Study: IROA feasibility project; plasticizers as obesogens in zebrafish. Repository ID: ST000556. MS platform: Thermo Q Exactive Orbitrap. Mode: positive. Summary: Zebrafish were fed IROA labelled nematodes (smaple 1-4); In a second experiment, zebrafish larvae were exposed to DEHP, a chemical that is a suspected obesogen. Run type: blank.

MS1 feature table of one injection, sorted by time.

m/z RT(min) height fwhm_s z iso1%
99.559 7.11 1.8e4 11 - -
83.037 7.11 7.1e4 1 - -
83.037 7.13 6.0e4 2 - -
90.521 7.14 8.4e4 1 - -
99.526 7.15 1.9e4 8 - -
103.526 7.15 1.7e4 1 - -
83.037 7.16 6.0e4 3 - -
82.019 7.16 2.3e4 12 - -
70.514 7.16 4.2e4 4 - -
83.517 7.17 4.4e4 13 - -
211.094 7.17 3.8e4 19 - -
236.127 7.17 1.9e4 3 - -
83.536 7.17 9.5e4 6 - -
70.514 7.17 4.0e4 2 - -
128.971 7.17 2.2e4 88 - -
83.037 7.20 7.0e4 3 - -
275.109 7.20 3.0e4 3 - -
90.548 7.20 8.9e4 6 - -
113.059 7.20 4.8e4 50 - -
102.062 7.20 3.6e4 11 - -
289.177 7.20 1.9e4 5 - -
91.504 7.21 2.3e4 20 - -
90.436 7.22 1.6e4 3 - -
173.030 7.22 6.2e4 169 - -
82.019 7.22 2.0e4 5 - -
77.999 7.23 6.0e4 5 - -
101.060 7.23 3.1e4 39 - -
181.083 7.24 6.6e4 3 - -
122.528 7.24 3.0e4 17 - -
141.091 7.25 5.5e4 17 - -
111.044 7.25 3.1e4 22 - -
83.037 7.26 7.5e4 1 - -
82.019 7.26 2.5e4 10 - -
90.507 7.27 4.3e4 2 - -
132.475 7.28 6.7e4 108 - -
129.055 7.28 3.7e4 13 - -
134.036 7.28 3.2e4 12 - -
90.521 7.29 9.6e4 2 - -
177.113 7.29 8.1e4 5 - -
83.517 7.29 4.8e4 4 - -
353.218 7.30 4.5e4 4 - -
70.514 7.30 5.0e4 8 - -
102.060 7.30 3.9e4 5 - -
77.999 7.31 6.5e4 5 - -
156.600 7.31 2.2e4 3 - -
156.966 7.31 6.2e4 185 - -
90.503 7.32 9.4e4 9 - -
102.006 7.32 4.2e4 4 - -
99.504 7.32 2.4e4 4 - -
116.002 7.33 1.8e4 32 - -
99.558 7.33 2.4e4 5 - -
305.156 7.34 1.2e5 2 1 14
283.174 7.34 1.1e5 2 1 17
161.064 7.34 4.0e4 2 - -
328.232 7.34 2.4e4 2 - -
91.524 7.34 1.1e5 74 - -
90.521 7.35 1.1e5 5 - -
206.154 7.35 1.7e4 2 - -
114.017 7.36 1.6e4 4 - -
145.985 7.36 1.7e4 15 - -
91.505 7.37 2.9e4 48 - -
91.053 7.37 1.9e4 1 - -
90.550 7.38 8.9e4 5 - -
121.966 7.38 3.2e4 14 - -
103.955 7.38 2.3e4 14 - -
77.999 7.38 5.5e4 2 - -
184.485 7.38 2.9e4 55 - -
236.127 7.38 1.6e4 3 - -
185.626 7.38 1.6e4 2 - -
102.008 7.39 4.1e4 4 - -
199.128 7.39 4.1e4 6 - -
104.523 7.39 1.7e4 8 - -
114.026 7.39 2.5e4 15 - -
189.979 7.39 1.6e4 10 - -
81.014 7.40 3.9e4 13 - -
172.996 7.40 2.4e4 107 - -
102.061 7.40 4.3e4 9 - -
167.106 7.40 1.6e4 14 - -
83.037 7.41 7.7e4 5 - -
70.514 7.41 5.2e4 8 - -
302.195 7.41 4.7e4 2 1 26
83.536 7.41 9.7e4 13 - -
225.109 7.41 8.6e4 21 - -
198.120 7.43 4.8e4 13 - -
78.999 7.43 2.1e4 9 - -
90.548 7.44 9.7e4 11 - -
206.135 7.44 2.4e4 4 2 20
83.037 7.45 6.8e4 6 - -
113.096 7.45 5.7e4 2 - -
83.517 7.45 5.1e4 14 - -
314.179 7.45 3.9e4 2 - -
319.136 7.45 3.2e4 2 - -
297.154 7.45 1.9e4 1 - -
77.999 7.46 6.1e4 5 - -
82.019 7.46 2.6e4 6 - -
131.533 7.47 2.3e4 3 - -
157.099 7.47 2.0e4 1 - -
198.621 7.47 1.6e4 6 - -
208.133 7.48 3.3e4 6 - -
88.509 7.48 1.6e4 1 - -
129.052 7.49 2.5e4 10 - -
117.934 7.49 2.1e4 91 - -
159.963 7.49 2.0e4 115 - -
185.627 7.49 2.3e4 5 - -
90.506 7.50 7.6e4 6 - -
144.081 7.50 2.1e4 3 - -
70.514 7.50 5.1e4 12 - -
136.112 7.51 4.0e4 3 - -
91.524 7.52 1.3e5 22 - -
131.533 7.52 4.1e4 1 - -
83.037 7.52 6.8e4 1 - -
102.091 7.52 4.6e4 34 - -
134.991 7.52 1.7e4 7 - -
83.536 7.53 8.7e4 5 - -
227.982 7.53 2.0e4 94 - -
90.521 7.54 1.0e5 7 - -
99.506 7.54 2.6e4 11 - -
349.182 7.54 9.5e4 2 1 14
222.148 7.54 2.2e4 3 - -
327.200 7.55 7.2e4 2 1 17
83.517 7.55 5.2e4 2 - -
100.011 7.55 2.4e4 30 - -
183.077 7.55 2.3e4 2 - -
77.999 7.57 6.1e4 7 - -
180.159 7.57 2.5e4 7 - -
123.049 7.58 1.1e5 1 - -
82.019 7.58 3.2e4 6 - -
131.533 7.58 2.8e4 2 - -
233.069 7.58 2.5e4 9 - -
114.549 7.58 1.8e4 2 - -
150.120 7.58 7.2e4 10 - -
131.106 7.59 1.3e5 9 1 10
117.091 7.59 1.1e5 8 - -
90.549 7.59 1.0e5 11 - -
83.536 7.59 9.5e4 8 - -
166.143 7.59 9.0e4 9 1 10
243.182 7.59 3.5e4 5 2 51
123.554 7.60 7.6e4 8 - -
73.532 7.60 6.1e4 28 - -
73.065 7.60 1.2e5 10 - -
83.517 7.60 5.4e4 5 - -
102.008 7.60 5.1e4 4 - -
135.062 7.60 3.6e4 9 - -
136.112 7.61 2.1e4 3 - -
213.110 7.62 1.9e4 11 - -
102.062 7.62 4.1e4 5 - -
99.505 7.64 2.5e4 6 - -
83.037 7.65 6.8e4 2 - -
195.099 7.65 4.6e4 11 - -
102.059 7.65 3.6e4 1 - -
90.521 7.65 8.1e4 2 - -
358.207 7.66 6.2e4 2 1 14
131.533 7.66 1.9e4 1 - -
83.517 7.66 5.3e4 1 - -
363.161 7.66 2.7e4 2 - -
90.550 7.67 6.5e4 3 - -
119.013 7.67 6.4e4 163 - -
103.526 7.67 1.8e4 4 - -
215.125 7.68 1.3e5 10 1 10
132.809 7.68 2.3e4 12 - -
82.519 7.68 2.1e4 30 - -
70.514 7.69 4.0e4 1 - -
193.143 7.69 3.9e4 9 - -
197.992 7.69 1.9e4 64 - -
90.507 7.70 5.6e4 3 - -
102.060 7.70 4.9e4 4 - -
90.549 7.70 9.3e4 6 - -
99.556 7.70 2.5e4 6 - -
393.207 7.72 5.8e4 2 1 15
371.226 7.72 4.2e4 2 1 19
90.503 7.72 9.5e4 3 - -
90.504 7.73 9.1e4 6 - -
102.007 7.73 5.3e4 2 - -
83.536 7.73 8.5e4 11 - -
147.030 7.73 4.3e4 198 - -
77.999 7.74 5.5e4 8 - -
230.140 7.74 2.3e4 8 - -
99.014 7.75 1.1e5 39 - -
223.093 7.75 3.0e4 22 - -
90.009 7.75 1.7e4 2 - -
111.117 7.75 1.2e5 2 1 11
90.521 7.75 1.1e5 8 - -
83.517 7.75 6.0e4 6 - -
83.037 7.76 7.6e4 7 - -
73.532 7.76 6.1e4 2 - -
125.059 7.76 4.9e4 20 - -
111.080 7.76 1.8e4 17 - -
139.048 7.76 1.8e4 4 - -
144.081 7.77 2.0e4 5 - -
90.506 7.78 5.3e4 2 - -
103.532 7.78 1.9e4 8 - -
243.182 7.79 1.1e5 5 - -
99.558 7.79 2.3e4 11 - -
90.548 7.79 1.0e5 19 - -
83.517 7.79 4.8e4 1 - -
115.076 7.80 4.9e4 12 - -
243.684 7.80 3.4e4 4 - -
70.514 7.80 4.7e4 8 - -
239.125 7.80 4.0e4 3 - -
78.999 7.80 1.9e4 4 - -
204.137 7.82 4.2e4 3 - -
82.519 7.82 2.2e4 3 - -
102.061 7.82 5.9e4 14 - -
77.999 7.83 6.1e4 6 - -
224.127 7.83 3.5e4 4 - -
402.231 7.83 3.7e4 2 1 26
83.037 7.84 7.4e4 8 - -
73.532 7.84 6.3e4 4 - -
91.524 7.85 1.1e5 10 - -
81.014 7.85 3.9e4 12 - -
90.549 7.85 9.0e4 1 - -
73.532 7.86 5.2e4 1 - -
96.526 7.86 5.7e4 208 - -
437.236 7.86 3.6e4 2 - -
415.252 7.87 3.2e4 2 - -
73.532 7.87 6.8e4 5 - -
209.078 7.87 2.6e4 10 - -
81.501 7.87 1.7e4 6 - -
70.514 7.88 5.1e4 7 - -
112.520 7.89 2.3e4 8 - -
208.133 7.90 4.6e4 3 - -
221.170 7.90 3.3e4 4 2 29
83.517 7.90 5.4e4 2 - -
103.032 7.91 8.0e4 47 - -
81.014 7.91 3.6e4 11 - -
143.070 7.91 2.6e4 10 - -
102.061 7.92 6.1e4 10 - -
169.998 7.92 3.3e4 203 - -
99.557 7.92 2.5e4 13 - -
330.204 7.92 2.0e4 2 - -
82.518 7.92 1.7e4 4 - -
83.536 7.93 9.5e4 3 - -
77.999 7.94 5.8e4 10 - -
83.517 7.94 5.6e4 2 - -
123.040 7.94 5.4e4 250 - -
183.101 7.94 2.7e4 23 - -
381.114 7.96 2.6e4 2 - -
90.503 7.96 9.7e4 11 - -
70.514 7.96 5.1e4 1 - -
131.533 7.96 2.7e4 2 - -
81.501 7.96 1.6e4 5 - -
104.507 7.96 1.6e4 1 - -
83.037 7.97 6.3e4 1 - -
237.109 7.97 1.7e4 9 - -
91.524 7.98 1.1e5 7 - -
446.258 7.98 2.7e4 2 - -
83.536 7.98 8.4e4 3 - -
251.124 7.98 1.9e4 3 - -
337.088 7.99 8.6e4 3 1 17
222.148 7.99 2.3e4 2 - -
297.095 7.99 1.7e4 4 - -
90.550 7.99 8.2e4 5 - -
82.519 7.99 2.2e4 7 - -
476.304 8.00 9.0e4 2 1 19
481.262 8.00 2.5e4 2 - -
459.278 8.00 2.1e4 1 - -
103.508 8.00 1.9e4 2 - -
102.061 8.01 5.9e4 5 - -
77.999 8.02 5.2e4 3 - -
91.524 8.03 1.1e5 2 - -
102.006 8.03 6.3e4 11 - -
128.107 8.04 5.5e4 3 - -
200.175 8.04 3.9e4 2 - -
99.559 8.04 1.9e4 2 - -
177.100 8.04 1.1e5 2 1 7
182.608 8.04 2.2e4 4 - -
90.506 8.05 6.0e4 3 - -
246.206 8.05 2.5e4 12 - -
363.207 8.05 2.0e4 3 - -
123.048 8.06 1.3e5 1 - -
182.107 8.06 6.7e4 4 - -
131.533 8.06 3.7e4 1 - -
90.548 8.06 1.0e5 11 - -
83.037 8.06 7.2e4 2 - -
83.517 8.06 6.5e4 7 - -
112.519 8.06 2.8e4 4 - -
77.999 8.07 5.4e4 6 - -
197.078 8.07 4.9e4 13 - -
136.112 8.07 2.5e4 2 - -
83.536 8.07 9.8e4 6 - -
110.009 8.07 3.0e4 16 - -
99.504 8.08 3.2e4 2 - -
153.026 8.08 2.1e4 4 - -
87.004 8.08 2.3e4 10 - -
83.037 8.09 8.0e4 3 - -
97.534 8.09 5.6e4 53 - -
99.526 8.10 2.2e4 2 - -
73.532 8.11 7.1e4 11 - -
253.094 8.11 1.9e4 2 - -
490.284 8.11 2.1e4 2 - -
150.026 8.11 1.8e4 11 - -
520.332 8.12 5.7e4 2 1 23
269.135 8.12 2.4e4 4 - -
271.114 8.12 2.1e4 3 - -
90.505 8.12 9.9e4 4 - -
127.111 8.12 7.7e4 6 1 7
102.007 8.12 6.3e4 2 - -
70.514 8.12 5.4e4 21 - -
167.105 8.12 3.6e4 5 - -
81.502 8.12 1.7e4 2 - -
109.101 8.13 5.9e4 6 - -
102.062 8.13 5.8e4 1 - -
90.550 8.14 9.0e4 4 - -
83.517 8.14 6.7e4 5 - -
197.117 8.14 2.0e4 8 - -
90.507 8.14 5.8e4 4 - -
183.988 8.14 1.7e4 8 - -
153.139 8.15 2.8e4 2 - -
83.536 8.15 8.4e4 3 - -
144.020 8.15 5.1e4 14 - -
269.171 8.15 4.5e4 2 - -
82.019 8.15 3.2e4 9 - -
316.212 8.15 2.9e4 2 - -
73.532 8.16 6.9e4 2 - -
131.533 8.16 3.1e4 1 - -
211.169 8.16 2.5e4 3 - -
124.544 8.16 2.1e4 2 - -
167.033 8.16 5.7e4 15 - -
206.117 8.16 2.3e4 2 1 24
139.075 8.16 2.0e4 10 - -
200.990 8.16 1.6e4 4 - -
91.524 8.17 1.3e5 17 - -
330.204 8.17 8.8e4 2 1 17
199.094 8.17 2.6e4 5 - -
293.190 8.17 2.4e4 5 2 40
83.037 8.18 6.7e4 2 - -
81.501 8.18 2.0e4 6 - -
73.532 8.18 6.9e4 7 - -
169.086 8.19 7.4e4 8 - -
83.517 8.19 7.2e4 3 - -
83.037 8.19 6.0e4 2 - -
81.540 8.19 2.0e4 9 - -
90.008 8.19 1.9e4 2 - -
174.109 8.19 1.7e4 4 - -
279.156 8.20 4.0e4 5 - -
99.505 8.20 2.4e4 13 - -
102.063 8.21 5.9e4 2 - -
77.999 8.21 5.0e4 2 - -
564.360 8.22 3.0e4 2 1 34
191.068 8.22 2.5e4 7 - -
90.503 8.23 9.8e4 9 - -
102.006 8.23 7.4e4 13 - -
427.185 8.24 3.2e4 2 - -
91.505 8.25 3.4e4 11 - -
170.117 8.25 2.7e4 3 - -
82.519 8.25 2.4e4 6 - -
146.499 8.25 1.9e4 12 - -
130.509 8.25 5.3e4 175 - -
102.060 8.25 7.5e4 5 - -
269.135 8.25 2.9e4 4 - -
188.128 8.25 2.3e4 3 - -
157.045 8.26 2.1e4 34 - -
77.999 8.27 5.4e4 4 - -
90.548 8.28 1.1e5 10 - -
83.037 8.28 6.9e4 5 - -
137.096 8.28 1.7e4 4 - -
81.014 8.28 3.1e4 2 - -
83.536 8.29 9.1e4 2 - -
211.094 8.29 3.9e4 11 - -
90.521 8.29 9.6e4 2 - -
99.557 8.29 2.8e4 15 - -
82.019 8.30 3.3e4 2 - -
112.520 8.31 2.6e4 13 - -
132.809 8.31 1.8e4 2 - -
81.540 8.31 1.8e4 6 - -
81.014 8.31 3.3e4 7 - -
90.008 8.31 1.8e4 5 - -
77.999 8.32 5.9e4 14 - -
608.383 8.32 1.9e4 2 - -
205.083 8.32 1.8e4 10 - -
134.992 8.33 1.8e4 5 - -
116.107 8.33 1.7e4 4 - -
90.503 8.34 1.0e5 5 - -
83.517 8.34 6.9e4 10 - -
112.520 8.34 2.7e4 3 - -
81.501 8.34 1.8e4 7 - -
102.008 8.34 7.8e4 7 - -
230.152 8.34 3.1e4 2 - -
273.954 8.34 2.0e4 13 - -
459.254 8.34 1.9e4 3 - -
73.532 8.34 7.6e4 4 - -
99.557 8.34 2.5e4 6 - -
231.123 8.35 4.0e4 2 - -
131.533 8.35 2.3e4 5 - -
106.539 8.35 2.1e4 14 - -
91.524 8.36 1.1e5 2 - -
73.532 8.36 7.0e4 2 - -
81.070 8.36 2.0e4 4 - -
132.809 8.36 1.8e4 5 - -
83.037 8.37 6.6e4 6 - -
192.102 8.37 3.8e4 2 - -
82.019 8.37 3.5e4 4 - -
177.114 8.37 2.4e4 14 - -
287.088 8.37 1.7e4 4 - -
99.014 8.37 9.3e4 11 - -
83.536 8.37 8.7e4 4 - -
271.114 8.37 6.7e4 5 1 14
269.135 8.38 2.4e4 5 - -
127.075 8.38 3.7e4 59 - -
82.014 8.38 1.6e4 4 - -
